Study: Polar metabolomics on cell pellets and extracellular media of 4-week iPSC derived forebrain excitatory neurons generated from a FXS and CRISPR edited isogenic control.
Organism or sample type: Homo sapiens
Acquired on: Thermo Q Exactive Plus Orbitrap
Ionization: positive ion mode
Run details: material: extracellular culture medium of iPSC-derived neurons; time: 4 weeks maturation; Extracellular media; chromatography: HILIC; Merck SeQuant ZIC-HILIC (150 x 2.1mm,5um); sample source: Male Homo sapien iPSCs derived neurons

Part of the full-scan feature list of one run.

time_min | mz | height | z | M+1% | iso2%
0.17 | 88.076 | 3.5e6 | - | - | -
0.17 | 112.087 | 8.2e5 | - | - | -
0.31 | 131.118 | 1.1e6 | - | - | -
0.46 | 116.071 | 1.7e6 | - | - | -
0.48 | 130.159 | 1.2e7 | - | - | -
0.48 | 171.149 | 2.3e6 | - | - | -
0.67 | 171.149 | 2.3e6 | - | - | -
0.67 | 122.072 | 8.8e5 | - | - | -
0.87 | 88.076 | 3.8e6 | - | - | -
0.89 | 98.072 | 1.9e6 | - | - | -
0.89 | 122.072 | 1.1e6 | - | - | -
0.89 | 110.072 | 1.0e6 | - | - | -
0.89 | 124.087 | 9.6e5 | - | - | -
0.91 | 171.149 | 3.2e6 | - | - | -
0.91 | 97.077 | 1.9e6 | 1 | 6 | -
0.91 | 131.118 | 1.9e6 | 1 | 7 | -
0.91 | 112.087 | 1.3e6 | - | - | -
0.91 | 100.113 | 1.1e6 | - | - | -
0.94 | 73.077 | 1.9e6 | 1 | 3 | -
0.99 | 74.097 | 3.8e6 | - | - | -
1.06 | 90.092 | 9.6e5 | - | - | -
1.08 | 104.107 | 1.2e6 | 1 | 6 | -
1.16 | 237.196 | 1.1e6 | - | - | -
1.18 | 116.071 | 1.7e6 | - | - | -
1.30 | 74.097 | 4.0e6 | - | - | -
1.30 | 171.149 | 3.1e6 | - | - | -
1.38 | 88.076 | 4.4e6 | - | - | -
1.38 | 114.067 | 1.3e6 | - | - | -
1.40 | 116.071 | 1.7e6 | - | - | -
1.52 | 74.097 | 3.7e6 | - | - | -
1.54 | 116.071 | 1.7e6 | - | - | -
1.62 | 88.076 | 4.5e6 | - | - | -
1.62 | 171.149 | 3.1e6 | - | - | -
1.62 | 130.159 | 2.8e6 | - | - | -
1.67 | 116.071 | 1.7e6 | - | - | -
1.76 | 116.071 | 1.7e6 | - | - | -
1.76 | 128.954 | 8.7e5 | - | - | -
1.86 | 88.076 | 4.4e6 | - | - | -
1.86 | 116.144 | 2.2e6 | 1 | 7 | -
1.93 | 74.097 | 4.1e6 | - | - | -
1.93 | 702.214 | 3.6e6 | 1 | 62 | 49
1.93 | 628.195 | 3.4e6 | 1 | 58 | 38
1.93 | 776.232 | 3.1e6 | 1 | 73 | 53
1.93 | 850.251 | 2.4e6 | 1 | 78 | 63
1.93 | 371.101 | 2.4e6 | 1 | 26 | 16
1.93 | 924.270 | 1.6e6 | 1 | 85 | 74
1.96 | 554.176 | 2.0e6 | 1 | 48 | 31
1.96 | 223.064 | 1.1e6 | - | - | -
1.96 | 445.120 | 1.0e6 | 1 | 36 | 22
2.01 | 393.286 | 7.6e6 | 1 | 24 | 3
2.01 | 536.165 | 7.1e6 | 1 | 47 | 34
2.01 | 376.259 | 4.5e6 | 1 | 21 | -
2.01 | 293.191 | 8.7e5 | 2 | 43 | -
2.01 | 113.060 | 8.2e5 | - | - | -
2.03 | 387.180 | 5.0e7 | 1 | 24 | 4
2.03 | 404.207 | 2.5e7 | 1 | 24 | 4
2.03 | 432.238 | 9.4e6 | 1 | 27 | 5
2.03 | 105.070 | 6.2e6 | 1 | 10 | -
2.03 | 610.184 | 5.8e6 | 1 | 52 | 33
2.03 | 267.123 | 3.5e6 | 1 | 14 | -
2.03 | 684.203 | 2.8e6 | 1 | 59 | 38
2.03 | 121.065 | 2.4e6 | - | - | -
2.03 | 430.203 | 1.0e6 | - | - | -
2.03 | 118.065 | 1.0e6 | - | - | -
2.03 | 413.176 | 9.1e5 | - | - | -
2.03 | 508.180 | 8.3e5 | - | - | -
2.03 | 98.983 | 8.1e5 | - | - | -
2.05 | 961.261 | 1.7e6 | - | - | -
2.08 | 97.029 | 3.3e6 | 1 | 9 | -
2.08 | 140.011 | 3.0e6 | - | - | -
2.10 | 492.125 | 2.2e6 | - | - | -
2.10 | 856.317 | 1.4e6 | 1 | 52 | -
2.10 | 71.048 | 9.5e5 | - | - | -
2.12 | 470.144 | 9.4e8 | 1 | 21 | 3
2.12 | 206.104 | 1.2e8 | 1 | 10 | -
2.12 | 939.279 | 6.1e7 | 1 | 42 | 13
2.12 | 136.062 | 5.9e7 | 1 | 5 | -
2.12 | 265.047 | 4.0e7 | 1 | 11 | 2
2.12 | 98.985 | 6.2e6 | - | - | -
2.12 | 140.011 | 4.1e6 | - | - | -
2.12 | 176.995 | 3.1e6 | - | - | -
2.12 | 104.364 | 2.9e6 | - | - | -
2.12 | 207.101 | 2.1e6 | - | - | -
2.12 | 117.535 | 2.0e6 | - | - | -
2.12 | 119.035 | 1.4e6 | - | - | -
2.12 | 104.475 | 9.8e5 | - | - | -
2.12 | 160.062 | 8.7e5 | - | - | -
2.15 | 97.029 | 3.9e6 | 1 | 8 | -
2.15 | 71.048 | 1.2e6 | - | - | -
2.15 | 137.059 | 1.0e6 | - | - | -
2.15 | 284.207 | 9.4e5 | - | - | -
2.17 | 240.180 | 1.9e6 | - | - | -
2.22 | 408.187 | 2.0e6 | 1 | 19 | -
2.29 | 214.144 | 1.1e6 | - | - | -
2.31 | 236.128 | 9.4e5 | 1 | 11 | -
2.34 | 226.180 | 2.0e6 | 1 | 12 | -
2.34 | 244.191 | 1.1e6 | - | - | -
2.36 | 223.119 | 3.1e6 | 1 | 10 | -
2.36 | 200.128 | 1.2e6 | 1 | 10 | -
2.36 | 131.118 | 1.0e6 | - | - | -
